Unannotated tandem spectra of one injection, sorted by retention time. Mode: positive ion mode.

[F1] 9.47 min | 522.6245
            m/z  Intensität [%]
        142.944              72
        257.299              63
        262.899              48
        270.313              67
        302.854              49
        320.867              72
        344.058              54
        382.826              66
        385.168              45
        390.892              68
        481.284             100
        495.354              48
        497.295              65
        506.535              29
        512.104              44
        520.513              67
        520.572              52
        520.631              54

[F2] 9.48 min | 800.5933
            m/z  Intensität [%]
        158.107              17
        174.937              14
        226.953              37
        233.131              18
        253.883              18
        301.188              17
        310.910              14
        319.166              17
        340.286              14
        345.136              14
        385.185              17
        424.910              14
        567.742              16
        574.319              15
        594.835              17
        598.845              14
        607.529              14
        624.517             100
        625.523              57
        626.535              21
        666.518              23
        709.690              14

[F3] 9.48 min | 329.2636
            m/z  Intensität [%]
        151.088             100
        173.113             100
        225.816              71
        240.291              73
        252.990              71
        254.222              82
        271.173              68
        286.309              98
        291.009              73
        327.081              76

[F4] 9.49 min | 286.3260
            m/z  Intensität [%]
        135.116              70
        156.885              60
        158.963              92
        161.022             100
        161.121              77
        184.885              62
        210.885              63
        220.933              72
        228.942              73
        235.901              68
        243.886              77
        268.291              57
        279.061              67
        284.293              40

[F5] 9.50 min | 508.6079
            m/z  Intensität [%]
        160.997              62
        220.930              49
        226.948              85
        284.291             100
        308.895              56
        318.207              48
        347.781              63
        371.155              90
        471.098              89
        477.342              51
        485.528              64
        505.332              64

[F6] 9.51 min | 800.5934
            m/z  Intensität [%]
         96.987              14
        108.948              16
        158.963              17
        184.885              24
        226.951              25
        238.904              14
        282.287              14
        298.908              17
        308.894              14
        314.850              18
        325.883              14
        343.149              19
        348.901              15
        362.926              16
        415.207              16
        421.931              17
        622.512              17
        624.511             100
        625.514              52
        666.531              17
        666.903              14
        788.348              16

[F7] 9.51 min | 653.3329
            m/z  Intensität [%]
        226.949              72
        421.232              52
        422.247              64
        450.271              54
        451.213              54
        452.206              49
        465.229              65
        501.234              46
        503.240              47
        521.291              79
        537.252              46
        549.284             100
        550.280              50
        565.279              50
        566.289              86
        575.258              83
        593.273              87
        594.277              47
        607.282              72
        620.422              57
        621.402              50
        636.286              55

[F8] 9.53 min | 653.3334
            m/z  Intensität [%]
        158.964              65
        226.944              63
        308.894              55
        422.247              76
        451.213              86
        476.263              66
        503.245              66
        504.248              85
        521.281              83
        534.222              63
        549.296              82
        566.290             100
        567.285              65
        575.266              89
        576.283              70
        577.288              62
        584.982              56
        620.415              52
        620.913              66
        635.284              67
        636.290              87
        651.409              63

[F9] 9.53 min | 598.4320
            m/z  Intensität [%]
        174.022              79
        194.123              76
        226.952              98
        236.135              67
        276.152              86
        310.207              84
        342.346              67
        362.923             100
        410.335              67
        431.918              72
        461.139              67
        473.306              74
        487.347              74
        512.449              78
        534.794              95
        544.844              66
        562.373              97
        562.844              78
        573.205              91
        595.298              71
        595.925              83
        596.288              98

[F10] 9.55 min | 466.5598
            m/z  Intensität [%]
        123.082              49
        136.054              52
        159.070              81
        162.971              52
        218.223              54
        226.951             100
        242.287              78
        258.010              47
        262.923              51
        320.243              62
        329.237              69
        351.282              57
        398.901              49
        408.765              48
        419.755              70
        423.326              47
        426.336              73
        430.797              65
        437.193              49
        450.358              48
        460.844              53
        464.784              57

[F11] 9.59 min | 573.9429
            m/z  Intensität [%]
        144.080              87
        226.952              82
        235.145              71
        251.161              65
        270.981              71
        288.925             100
        296.730              79
        297.316              73
        302.215              87
        316.206              71
        362.930              81
        371.168              63
        408.924              66
        439.758              60
        447.368              61
        506.948              61
        507.123              60
        565.903              74
        571.341              61
        571.417              63
        571.731              61
        571.950              61

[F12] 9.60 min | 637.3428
            m/z  Intensität [%]
        158.964              18
        226.953              59
        362.926              48
        430.913              74
        460.218              22
        473.227              21
        475.208              19
        486.198              22
        502.233              17
        503.239              23
        504.241              40
        513.226              17
        514.227              17
        516.255              18
        531.234              27
        549.284              18
        559.269             100
        560.272              33
        587.259              45
        588.268              19
        619.291              72
        620.300              30

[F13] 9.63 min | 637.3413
            m/z  Intensität [%]
        158.964              32
        226.953              27
        288.924              20
        362.929              25
        421.242              12
        430.914              43
        459.213              19
        473.234              25
        485.234              13
        486.247              14
        498.896              14
        514.231              14
        531.243              25
        549.281              15
        559.271              72
        560.275              29
        578.297              22
        587.263              32
        588.272              14
        619.294             100
        620.294              26
        634.703              12

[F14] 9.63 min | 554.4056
            m/z  Intensität [%]
        156.949              38
        162.938              39
        214.156              58
        215.162              49
        216.922              42
        226.946              38
        247.135              50
        282.139              51
        341.341              46
        352.888              39
        401.938              38
        417.239              45
        418.248              53
        483.825              43
        486.876              46
        488.783              38
        524.353              47
        525.306              40
        535.373              42
        540.148              56
        543.381             100
        551.353              55

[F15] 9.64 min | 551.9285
            m/z  Intensität [%]
        200.864              49
        213.094              58
        217.104              51
        226.954              59
        263.123              58
        287.147              49
        358.773              57
        363.758              64
        385.167              51
        389.259              47
        417.235              58
        420.889              50
        437.280              62
        518.361              57
        532.334              80
        543.876              66
        544.374             100

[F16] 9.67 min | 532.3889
            m/z  Intensität [%]
        135.053              39
        220.936              38
        226.960              48
        259.913              37
        263.118              32
        276.160              45
        298.273              34
        348.281              33
        395.250              50
        397.298              32
        447.211              33
        465.908              47
        495.203              34
        495.849              34
        517.439              34
        518.662              42
        521.380              39
        521.871              44
        522.894              34
        529.833              46
        530.527             100
        530.598              41

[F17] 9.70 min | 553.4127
            m/z  Intensität [%]
        231.198              85
        249.147              61
        283.221              59
        353.085              58
        373.871              54
        394.374              53
        400.857              53
        416.207              53
        422.903              69
        429.306              61
        491.933              53
        518.339              54
        531.127              61
        532.852              57
        543.384              56
        543.877              54
        550.150              54
        550.369              56
        550.587              70
        550.624              64
        551.060              63
        551.345             100

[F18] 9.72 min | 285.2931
            m/z  Intensität [%]
         97.064              56
        102.093              52
        103.074              49
        117.089              49
        131.106              44
        155.958              57
        163.145              50
        167.147             100
        179.139              49
        187.166              46
        201.182              51
        202.001              57
        202.114              56
        219.175              44
        229.223              43
        243.934              43
        247.241              49
        249.141              72
        268.300              46
        282.282              44
        283.216              45

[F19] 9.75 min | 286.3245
            m/z  Intensität [%]
        101.060              75
        171.085              69
        220.940              94
        252.984              87
        256.892              92
        261.898              69
        265.257              67
        266.084              85
        268.306              73
        279.987             100
        283.346              87
        284.204             100
        284.291              71
        284.335              69

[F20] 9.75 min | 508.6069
            m/z  Intensität [%]
        136.090              67
        158.964              70
        188.106              68
        243.281              67
        254.140              95
        256.261              67
        268.315              70
        271.276              75
        282.272              88
        283.172              75
        319.680              75
        371.173              81
        373.207              91
        374.269              79
        374.869              77
        410.460              77
        437.959              89
        438.238              68
        441.292             100
        469.789              74
        499.857              84
        506.422              84

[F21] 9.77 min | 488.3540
            m/z  Intensität [%]
        135.052              47
        147.999              38
        188.103              44
        216.926              36
        235.132              36
        263.132              48
        265.951              41
        287.130              37
        288.927              47
        328.830              56
        361.174              49
        377.795              54
        380.309              41
        401.200              45
        442.869              45
        468.896              42
        477.835              74
        478.341              45
        479.564              51
        485.343              77
        485.795              36
        486.370             100

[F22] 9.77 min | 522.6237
            m/z  Intensität [%]
        151.091              49
        184.893              64
        270.274              56
        270.321              67
        317.184              56
        318.869              52
        320.869              62
        357.117              70
        388.867              63
        389.212              55
        389.282              51
        417.858              55
        438.154              52
        452.793              51
        453.280              52
        488.341              64
        488.834              86
        499.007              66
        508.188              51
        519.318              51
        520.325              81
        520.586             100

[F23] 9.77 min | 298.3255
            m/z  Intensität [%]
        162.904              72
        237.150              74
        247.226              92
        257.251              64
        258.271              80
        268.110             100
        296.184             100

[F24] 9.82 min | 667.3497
            m/z  Intensität [%]
        294.937              22
        421.236              38
        422.244              57
        448.260              30
        465.228              50
        466.235              60
        477.223              24
        503.243              33
        503.291              22
        521.291              40
        549.284             100
        550.287              41
        551.260              30
        565.280              33
        566.290              97
        567.284              52
        575.264              46
        576.271              44
        593.268              28
        649.301              28
        650.292              23
        664.934              25

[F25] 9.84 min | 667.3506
            m/z  Intensität [%]
        158.963              57
        226.953              46
        422.243              39
        450.274              38
        451.212              35
        452.217              38
        465.226             100
        492.218              31
        492.248              34
        503.241              53
        521.290              66
        522.296              35
        537.273              35
        549.285              70
        550.289              58
        551.270              42
        566.295              82
        576.258              42
        593.271              87
        594.295              41
        649.302              40
        650.308              42

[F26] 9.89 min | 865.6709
            m/z  Intensität [%]
        158.983              52
        226.950             100
        227.163              59
        242.941              41
        329.245              38
        362.920              53
        388.861              41
        390.851              47
        430.913              55
        433.909              46
        454.163              45
        472.917              48
        531.060              45
        592.830              60
        595.085              42
        634.875              49
        702.861              46
        731.173              42
        733.321              42
        744.761              49
        847.248              41
        861.555              44

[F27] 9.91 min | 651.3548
            m/z  Intensität [%]
        226.947              14
        349.176              13
        407.227              12
        460.227              15
        473.237              24
        485.232              13
        487.214              13
        488.247              20
        499.198              14
        503.243              34
        504.250              18
        522.260              13
        531.244              12
        549.282              30
        559.270             100
        560.269              94
        561.290              23
        562.278              20
        576.268              17
        587.264              50
        633.307              32
        642.053              15

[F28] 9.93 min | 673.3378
            m/z  Intensität [%]
        189.017              36
        226.951              50
        235.136              35
        301.210              25
        379.860              27
        402.298              26
        430.908              42
        431.921              28
        538.234              30
        547.583              28
        556.230              25
        576.257              26
        583.270              32
        599.255             100
        600.265              39
        601.270              31
        609.255              34
        627.261              65
        631.439              27
        664.546              26
        669.459              34
        671.419              32

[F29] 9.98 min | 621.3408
            m/z  Intensität [%]
        158.965              17
        183.125              16
        248.163              17
        397.166              18
        433.250              17
        446.209              17
        447.207              25
        459.218              17
        460.232              24
        461.230              25
        491.247              16
        505.229              16
        517.389              18
        532.253              16
        533.248              42
        547.265              21
        560.151              19
        561.283             100
        562.285              98
        563.296              35
        574.483              16
        593.272              36

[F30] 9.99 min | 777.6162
            m/z  Intensität [%]
         68.028              82
        133.090              78
        216.929              96
        269.207              87
        288.918              75
        301.173              82
        304.195              93
        411.360              82
        413.267              69
        440.148              73
        446.894              93
        488.191              73
        515.833              71
        563.250              84
        572.300              71
        574.826             100
        603.541              75
        609.264              91
        622.056              85
        643.144              91
        643.282              71
        775.867              82

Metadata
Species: Cyanobacteria
Mass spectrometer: maXis
Preparation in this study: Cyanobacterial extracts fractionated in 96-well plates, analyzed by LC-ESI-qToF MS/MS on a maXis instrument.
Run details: method: LC-ESI-qToF MS/MS, maXis
Study: Cyanobacteria
